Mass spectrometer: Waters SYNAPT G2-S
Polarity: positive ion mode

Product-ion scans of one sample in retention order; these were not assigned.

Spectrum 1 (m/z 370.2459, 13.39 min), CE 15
<pre>
140.918,100
244.832,56
214.914,54
148.089,48
174.890,44
171.935,43
192.002,43
198.873,43
214.921,42
159.957,41
</pre>

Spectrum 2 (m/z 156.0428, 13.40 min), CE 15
<pre>
115.965,100
117.959,59
</pre>

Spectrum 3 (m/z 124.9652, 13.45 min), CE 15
<pre>
120.986,100
</pre>

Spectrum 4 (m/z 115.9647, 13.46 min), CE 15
<pre>
110.584,100
</pre>

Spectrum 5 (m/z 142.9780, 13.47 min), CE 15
<pre>
100.959,100
103.955,41
118.968,23
</pre>

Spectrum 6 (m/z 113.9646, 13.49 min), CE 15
<pre>
107.023,100
107.950,69
107.871,44
103.577,41
105.305,36
</pre>

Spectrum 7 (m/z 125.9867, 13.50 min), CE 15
<pre>
111.265,100
102.258,64
114.655,26
100.904,19
</pre>

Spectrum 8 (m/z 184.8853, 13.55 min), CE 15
<pre>
101.950,100
113.963,70
115.945,32
100.958,30
150.918,26
</pre>

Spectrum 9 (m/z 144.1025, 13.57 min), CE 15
<pre>
106.952,100
144.100,92
118.888,87
103.009,55
105.954,42
129.055,39
</pre>

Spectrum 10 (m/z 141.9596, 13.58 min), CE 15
<pre>
104.999,100
103.956,77
</pre>

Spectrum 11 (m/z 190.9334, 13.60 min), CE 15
<pre>
107.049,100
135.043,97
132.996,94
136.945,81
112.958,53
150.982,50
105.959,42
144.070,42
110.921,39
</pre>

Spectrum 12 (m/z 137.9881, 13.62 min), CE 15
<pre>
124.148,100
128.116,90
111.951,60
113.963,55
133.080,45
115.056,38
128.171,38
</pre>

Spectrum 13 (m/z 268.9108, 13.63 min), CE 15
<pre>
149.906,100
235.136,89
167.874,67
133.915,55
159.920,55
123.998,49
132.905,48
128.901,47
168.926,47
117.073,44
</pre>

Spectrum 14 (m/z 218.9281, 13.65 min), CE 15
<pre>
136.933,100
122.950,61
138.962,33
129.909,28
151.927,28
114.934,26
139.909,26
106.965,25
168.926,25
120.955,24
</pre>

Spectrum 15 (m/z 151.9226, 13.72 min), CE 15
<pre>
113.965,100
121.296,35
106.964,24
135.055,23
</pre>

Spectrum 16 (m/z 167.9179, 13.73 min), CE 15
<pre>
112.958,100
129.014,53
109.940,51
140.068,45
</pre>

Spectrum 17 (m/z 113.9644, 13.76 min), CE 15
<pre>
107.451,100
106.463,85
106.203,75
</pre>

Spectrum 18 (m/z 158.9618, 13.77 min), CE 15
<pre>
133.141,100
116.805,97
103.011,82
117.960,56
</pre>

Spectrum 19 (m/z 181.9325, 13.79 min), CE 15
<pre>
132.903,100
136.902,100
175.868,78
161.936,69
176.898,69
</pre>

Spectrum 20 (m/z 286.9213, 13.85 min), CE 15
<pre>
209.874,100
227.881,30
192.873,20
211.867,15
227.888,14
213.865,14
229.880,14
237.865,11
212.218,11
212.871,10
</pre>

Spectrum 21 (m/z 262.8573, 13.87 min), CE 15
<pre>
151.924,100
132.904,53
133.913,46
193.996,15
150.912,13
183.920,12
221.912,12
168.924,12
227.871,11
152.920,10
</pre>

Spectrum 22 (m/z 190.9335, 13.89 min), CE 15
<pre>
132.904,100
149.033,57
135.044,49
150.912,45
149.906,38
107.910,37
109.969,35
158.968,34
159.856,33
159.955,30
</pre>

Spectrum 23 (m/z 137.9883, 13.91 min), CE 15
<pre>
122.600,100
122.748,28
116.973,18
</pre>

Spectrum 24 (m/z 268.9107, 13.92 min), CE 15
<pre>
210.880,100
188.793,68
166.933,55
156.890,52
140.874,51
148.921,48
124.010,46
150.914,46
192.915,43
132.903,40
</pre>

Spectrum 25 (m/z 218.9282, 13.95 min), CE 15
<pre>
118.920,100
138.018,57
179.987,54
138.965,53
158.915,44
151.925,41
133.913,37
136.934,35
209.872,33
135.044,32
</pre>

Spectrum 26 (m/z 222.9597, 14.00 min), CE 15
<pre>
149.906,100
132.907,52
151.922,39
209.869,30
134.901,23
138.963,19
171.081,18
132.901,18
203.805,18
150.915,16
</pre>

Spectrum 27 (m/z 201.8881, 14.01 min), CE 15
<pre>
184.588,100
133.420,68
116.978,66
116.952,43
168.891,34
</pre>

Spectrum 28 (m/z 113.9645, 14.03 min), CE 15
<pre>
107.399,100
</pre>

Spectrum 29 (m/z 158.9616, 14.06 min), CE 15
<pre>
116.059,100
156.873,61
156.856,58
129.069,55
</pre>

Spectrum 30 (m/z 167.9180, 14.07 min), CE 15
<pre>
102.455,100
112.960,51
</pre>

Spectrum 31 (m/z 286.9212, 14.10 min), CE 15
<pre>
209.873,100
210.878,21
227.883,14
211.868,13
171.857,9
192.872,9
230.885,8
248.906,8
212.876,7
189.998,7
</pre>

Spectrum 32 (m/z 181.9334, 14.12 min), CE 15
<pre>
162.813,100
162.940,92
122.948,79
101.951,71
130.905,63
</pre>

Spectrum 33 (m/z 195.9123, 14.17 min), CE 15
<pre>
163.919,100
128.899,97
120.941,77
139.964,73
140.877,60
157.807,56
151.876,53
116.923,50
156.963,50
126.901,47
</pre>

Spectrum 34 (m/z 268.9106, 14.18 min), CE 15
<pre>
210.876,100
149.909,100
132.904,72
228.892,49
192.870,47
196.186,42
133.949,41
166.940,40
197.868,40
134.899,37
</pre>

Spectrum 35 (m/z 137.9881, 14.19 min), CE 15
<pre>
101.280,100
</pre>

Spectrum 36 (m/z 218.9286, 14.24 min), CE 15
<pre>
133.914,100
118.922,97
175.979,83
159.958,75
151.921,66
181.916,40
183.909,35
113.884,35
203.823,26
163.074,25
</pre>

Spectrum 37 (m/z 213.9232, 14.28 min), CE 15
<pre>
151.925,100
127.916,93
174.030,93
156.995,65
204.857,42
116.932,35
112.954,33
100.935,32
187.799,32
136.899,30
</pre>

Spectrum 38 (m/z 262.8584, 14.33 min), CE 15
<pre>
133.913,100
179.880,38
132.902,37
151.923,32
153.919,27
181.934,23
134.918,23
227.888,18
100.932,17
245.802,16
</pre>

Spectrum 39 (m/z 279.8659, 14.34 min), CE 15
<pre>
209.874,100
253.816,45
112.922,43
134.096,38
148.919,34
134.886,27
109.969,27
202.899,23
241.112,22
266.793,22
</pre>

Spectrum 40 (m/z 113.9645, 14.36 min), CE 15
<pre>
101.236,100
110.779,20
</pre>

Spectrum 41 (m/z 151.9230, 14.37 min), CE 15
<pre>
142.556,100
113.963,85
140.464,81
148.748,63
</pre>

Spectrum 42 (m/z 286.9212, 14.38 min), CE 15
<pre>
209.873,100
227.885,37
210.875,14
219.912,11
192.871,9
229.877,9
227.878,8
245.894,7
212.868,7
132.902,7
</pre>

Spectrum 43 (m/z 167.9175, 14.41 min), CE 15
<pre>
103.989,100
149.871,94
153.070,71
151.964,68
112.956,61
123.027,52
</pre>

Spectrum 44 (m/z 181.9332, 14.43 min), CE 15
<pre>
118.919,100
141.447,66
172.731,66
134.906,52
</pre>

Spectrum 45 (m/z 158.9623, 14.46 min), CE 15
<pre>
116.929,100
</pre>

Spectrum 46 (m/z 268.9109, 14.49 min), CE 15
<pre>
210.883,100
166.935,56
192.870,45
132.906,41
148.922,37
149.907,37
228.892,26
217.122,25
250.820,22
154.963,21
</pre>

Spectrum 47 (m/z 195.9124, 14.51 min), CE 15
<pre>
138.954,100
121.952,50
122.941,50
120.953,46
138.065,46
184.931,44
136.932,44
140.960,42
163.089,38
112.078,37
</pre>

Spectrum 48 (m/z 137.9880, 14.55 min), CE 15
<pre>
124.995,100
104.444,84
129.702,64
123.092,60
</pre>

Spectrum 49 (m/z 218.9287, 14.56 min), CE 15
<pre>
133.915,100
129.069,79
176.120,53
131.917,43
112.951,41
160.834,41
154.968,36
132.901,29
132.908,29
118.921,28
</pre>

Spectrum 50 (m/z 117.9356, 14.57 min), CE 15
<pre>
113.701,100
</pre>

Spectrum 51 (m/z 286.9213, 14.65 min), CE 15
<pre>
209.874,100
227.885,35
210.876,21
192.871,19
228.882,7
228.895,7
192.849,6
180.865,6
180.924,5
180.935,5
</pre>

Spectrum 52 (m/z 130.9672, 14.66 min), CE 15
<pre>
110.987,100
113.961,84
</pre>

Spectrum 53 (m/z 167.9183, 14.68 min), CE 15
<pre>
152.883,100
131.968,92
143.914,62
132.901,59
134.051,43
</pre>

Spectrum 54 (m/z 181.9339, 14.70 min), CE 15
<pre>
116.935,100
149.909,88
120.955,83
140.963,83
154.905,79
</pre>

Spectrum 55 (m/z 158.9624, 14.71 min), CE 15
<pre>
117.937,100
</pre>

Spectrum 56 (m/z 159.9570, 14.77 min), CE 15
<pre>
115.609,100
156.896,94
</pre>

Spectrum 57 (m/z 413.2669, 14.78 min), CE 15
<pre>
311.841,100
296.275,59
188.859,52
248.830,51
360.128,46
301.144,40
354.291,40
274.298,39
287.955,34
313.314,34
</pre>

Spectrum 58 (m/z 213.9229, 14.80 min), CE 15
<pre>
162.961,100
180.899,94
150.914,87
133.913,79
173.934,67
132.951,66
123.082,60
156.903,56
149.907,54
152.912,54
</pre>

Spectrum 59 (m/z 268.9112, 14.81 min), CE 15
<pre>
210.880,100
211.818,85
209.856,83
149.906,75
237.738,73
166.163,71
166.931,63
211.802,63
184.946,57
100.036,54
</pre>

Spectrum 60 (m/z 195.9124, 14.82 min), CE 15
<pre>
167.064,100
144.928,74
155.117,74
118.922,62
186.875,57
125.874,55
137.980,49
120.957,47
123.095,38
188.241,38
</pre>
